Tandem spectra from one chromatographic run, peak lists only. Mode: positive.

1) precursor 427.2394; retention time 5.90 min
[128.0765;76 | 129.0730;53 | 167.0811;80 | 215.1177;85 | 301.1225;112 | 311.2826;999 | 312.2857;312 | 315.1041;174 | 325.3005;54 | 427.2405;294]

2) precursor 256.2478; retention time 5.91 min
[74.0218;51 | 81.0346;33 | 88.0411;102 | 102.0585;58 | 112.9600;35 | 130.0931;38 | 158.1280;35 | 183.0345;43 | 256.2473;999]

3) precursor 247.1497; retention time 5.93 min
[83.0259;114 | 98.0255;58 | 103.0210;102 | 107.0294;101 | 120.0521;303 | 124.0576;999 | 125.0552;65 | 148.0596;334 | 154.0483;167 | 165.0917;49 | 245.1108;73]

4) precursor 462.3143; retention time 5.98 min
[110.0432;49 | 171.1132;47 | 225.0201;42 | 350.1846;92 | 459.3043;41 | 459.3478;119 | 462.3138;999]

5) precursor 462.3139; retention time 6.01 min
[225.0249;77 | 299.0469;76 | 350.1802;148 | 351.1936;47 | 459.3499;78 | 462.3133;999]

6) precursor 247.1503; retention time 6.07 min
[98.0269;165 | 107.0268;94 | 120.0485;260 | 124.0576;999 | 125.0569;47 | 148.0601;147 | 153.0407;74 | 154.0469;108 | 165.0864;80 | 206.1203;43]

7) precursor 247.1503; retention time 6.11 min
[70.0265;58 | 98.0246;79 | 107.0291;135 | 120.0503;207 | 124.0575;999 | 125.0624;62 | 148.0596;284 | 154.0489;107 | 165.0880;53 | 189.0922;52]

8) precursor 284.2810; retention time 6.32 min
[88.0411;92 | 97.0318;34 | 102.0590;124 | 130.0953;44 | 284.2801;999]

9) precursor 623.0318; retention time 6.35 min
[125.9624;40 | 269.9220;57 | 274.9162;42 | 287.9335;57 | 289.9301;90 | 290.9137;46 | 291.9253;60 | 329.9476;49 | 331.9434;135 | 333.9412;43 | 349.9558;39 | 351.9492;96 | 353.9456;51 | 373.9566;46 | 391.9679;39 | 393.9625;255 | 395.9590;49 | 413.9713;155 | 415.9651;170 | 455.9833;239 | 457.9817;75 | 475.9891;259 | 477.9851;419 | 540.0040;999 | 541.0045;98 | 558.0146;352 | 623.0309;885]

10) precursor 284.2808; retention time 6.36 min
[83.0474;51 | 102.0572;96 | 134.0677;112 | 284.2808;999]

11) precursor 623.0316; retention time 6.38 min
[125.9618;37 | 267.9276;38 | 269.9220;47 | 287.9321;50 | 289.9304;61 | 290.9140;48 | 291.9252;41 | 329.9461;38 | 331.9432;159 | 333.9348;38 | 349.9529;36 | 351.9499;101 | 352.9354;37 | 353.9436;46 | 373.9555;48 | 393.9619;230 | 395.9604;44 | 413.9706;154 | 415.9667;134 | 455.9825;209 | 457.9791;64 | 475.9891;210 | 477.9841;385 | 540.0037;999 | 541.0068;109 | 558.0142;359 | 559.0169;38 | 623.0314;819]

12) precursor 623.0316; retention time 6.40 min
[125.9621;48 | 269.9222;49 | 274.9166;35 | 287.9323;51 | 289.9295;83 | 290.9143;52 | 291.9254;50 | 309.9393;38 | 311.9361;42 | 329.9464;41 | 331.9432;130 | 333.9380;42 | 351.9509;98 | 353.9450;45 | 373.9537;39 | 393.9633;235 | 395.9570;41 | 413.9707;156 | 415.9657;134 | 455.9821;195 | 457.9796;76 | 475.9897;264 | 477.9855;396 | 478.9838;40 | 540.0037;999 | 541.0063;97 | 558.0148;329 | 623.0322;831]

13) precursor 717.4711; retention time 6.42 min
[95.0514;49 | 176.9700;44 | 184.0507;199 | 194.9814;999 | 195.9840;44 | 523.4688;227 | 524.4735;95 | 545.4536;43 | 549.4868;89 | 577.5135;55 | 717.4712;164]

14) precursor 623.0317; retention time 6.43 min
[269.9211;48 | 287.9360;51 | 289.9300;90 | 290.9133;46 | 291.9240;38 | 311.9354;40 | 329.9469;56 | 331.9428;138 | 333.9398;42 | 349.9549;39 | 351.9502;101 | 353.9469;44 | 373.9565;51 | 391.9670;39 | 393.9630;277 | 395.9581;47 | 411.9727;44 | 413.9697;147 | 415.9665;138 | 455.9827;200 | 457.9781;60 | 475.9909;233 | 477.9859;388 | 478.9853;38 | 540.0037;999 | 541.0052;94 | 558.0154;291 | 623.0321;813]

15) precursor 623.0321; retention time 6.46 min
[125.9619;46 | 269.9210;47 | 287.9328;48 | 289.9290;68 | 290.9157;49 | 291.9262;47 | 329.9467;56 | 331.9425;161 | 333.9405;41 | 349.9546;43 | 351.9504;109 | 352.9357;42 | 353.9455;54 | 373.9553;56 | 393.9639;270 | 395.9587;46 | 413.9694;161 | 415.9671;146 | 455.9819;233 | 457.9787;66 | 475.9889;255 | 477.9847;421 | 478.9828;38 | 540.0036;999 | 541.0068;80 | 558.0147;358 | 559.0166;42 | 623.0314;850]

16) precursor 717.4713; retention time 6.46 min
[81.0333;38 | 176.9694;35 | 184.0504;117 | 194.9814;999 | 195.9853;63 | 523.4691;172 | 524.4746;84 | 545.4508;54 | 549.4843;96 | 577.5178;56 | 578.5225;40 | 717.4717;92]

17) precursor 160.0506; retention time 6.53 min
[115.0229;99 | 117.0273;135 | 130.0367;999 | 131.0419;95 | 132.0518;317 | 133.0251;54 | 143.0469;193 | 160.0509;413]

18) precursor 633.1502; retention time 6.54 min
[194.9798;74 | 209.0558;15 | 223.0429;37 | 224.0471;32 | 225.0430;21 | 226.0286;23 | 229.1374;16 | 284.9958;42 | 286.9964;19 | 287.9956;18 | 299.0544;17 | 300.0482;36 | 301.0500;51 | 355.0577;36 | 356.0603;44 | 357.0592;98 | 359.0148;26 | 360.0215;23 | 361.0151;23 | 371.0959;22 | 373.0948;23 | 439.3686;38 | 633.1489;999]

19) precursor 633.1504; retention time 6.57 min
[73.0088;22 | 194.9821;49 | 223.0442;63 | 224.0476;33 | 225.0394;32 | 226.0288;13 | 227.0225;26 | 266.9864;23 | 267.9887;13 | 281.0377;21 | 282.0424;13 | 283.0330;12 | 284.9947;38 | 285.9962;26 | 286.9931;49 | 299.0491;53 | 300.0550;31 | 301.0477;39 | 302.0440;17 | 343.0067;15 | 355.0595;42 | 356.0611;61 | 357.0599;97 | 358.0586;25 | 361.0243;30 | 371.0963;12 | 373.0921;29 | 633.1513;999]

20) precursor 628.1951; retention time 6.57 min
[73.0089;141 | 149.0190;66 | 207.0151;82 | 223.0467;480 | 224.0453;86 | 225.0258;224 | 226.0282;68 | 229.1346;67 | 266.9858;93 | 281.0379;182 | 283.2501;145 | 284.9951;482 | 285.9972;110 | 286.9984;94 | 299.0470;468 | 300.0477;94 | 301.0465;62 | 341.0024;90 | 355.0597;999 | 356.0612;312 | 357.0580;184 | 358.0566;67 | 359.0194;255 | 360.0209;61 | 371.0924;166 | 429.0831;95 | 430.0892;62 | 625.0356;84]

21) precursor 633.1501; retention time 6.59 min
[73.0098;28 | 194.9801;56 | 223.0447;73 | 224.0468;28 | 225.0262;37 | 225.0428;36 | 226.0278;24 | 233.1111;19 | 266.9860;20 | 268.9793;22 | 281.0366;20 | 283.0343;20 | 284.9962;32 | 285.9903;27 | 286.9914;39 | 287.9930;19 | 299.0513;47 | 300.0509;20 | 301.0498;55 | 342.9999;32 | 355.0587;66 | 356.0581;64 | 357.0591;129 | 358.0592;35 | 359.0213;19 | 361.0145;24 | 373.0922;28 | 633.1493;999]

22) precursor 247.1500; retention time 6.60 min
[70.0269;68 | 83.0249;38 | 98.0272;59 | 107.0279;53 | 120.0513;142 | 121.0530;35 | 124.0573;999 | 125.0625;53 | 148.0612;228 | 154.0476;154 | 165.0886;84 | 172.0888;55 | 189.0926;37]

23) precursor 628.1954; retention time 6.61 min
[149.0195;74 | 167.0332;82 | 207.0106;87 | 223.0441;377 | 224.0502;91 | 225.0230;256 | 266.9839;153 | 281.0368;189 | 282.0374;56 | 283.0367;59 | 283.2459;62 | 284.9972;410 | 285.9938;80 | 299.0486;507 | 300.0509;124 | 301.0487;100 | 341.0066;90 | 355.0611;999 | 356.0608;349 | 357.0604;175 | 358.0571;73 | 359.0188;172 | 360.0181;100 | 371.0923;162 | 373.0873;60 | 383.2180;70 | 429.0845;85 | 625.0330;154]

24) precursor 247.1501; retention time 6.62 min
[70.0262;77 | 98.0289;30 | 107.0261;61 | 120.0501;184 | 124.0570;999 | 125.0614;64 | 148.0617;188 | 154.0489;100 | 165.0883;120 | 189.0897;33]

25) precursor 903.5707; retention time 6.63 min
[187.0357;13 | 229.1357;9 | 251.1075;7 | 299.2467;8 | 386.2487;8 | 523.4667;11 | 739.4470;10 | 845.5294;14 | 901.5553;8 | 903.5702;999]

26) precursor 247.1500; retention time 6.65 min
[98.0265;72 | 103.0205;31 | 107.0295;72 | 120.0506;83 | 124.0573;999 | 125.0606;83 | 148.0605;224 | 154.0478;136 | 165.0890;67]

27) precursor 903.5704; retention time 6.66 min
[523.4672;10 | 740.4478;11 | 845.5164;10 | 901.5537;34 | 903.5692;999]

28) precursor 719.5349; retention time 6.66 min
[109.0690;36 | 127.0099;46 | 176.9687;32 | 184.0508;66 | 187.0384;295 | 194.9816;999 | 195.9849;55 | 299.2472;58 | 385.2530;43 | 523.4713;209 | 524.4719;62 | 545.4512;41 | 549.4898;66 | 551.5025;59 | 577.5181;56 | 578.5234;31 | 717.4695;122]

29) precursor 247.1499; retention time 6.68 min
[98.0245;47 | 107.0280;115 | 120.0521;110 | 124.0575;999 | 125.0575;74 | 148.0609;218 | 154.0473;165 | 165.0899;78 | 181.0755;37 | 189.0899;34]

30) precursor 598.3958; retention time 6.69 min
[120.0516;26 | 133.0575;29 | 311.2813;55 | 312.3133;57 | 595.2774;50 | 595.3441;30 | 595.3865;36 | 595.5932;26 | 596.5986;83 | 598.3962;999]

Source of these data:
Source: Micrococcus sp.
MS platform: impact HD
Extract: SPE HLB, 100% MeOH elution
Setting: human skin isolate
Medium: TSB
Material: culture extract of skin isolate
Study: Human Skin Microbiome Isolates
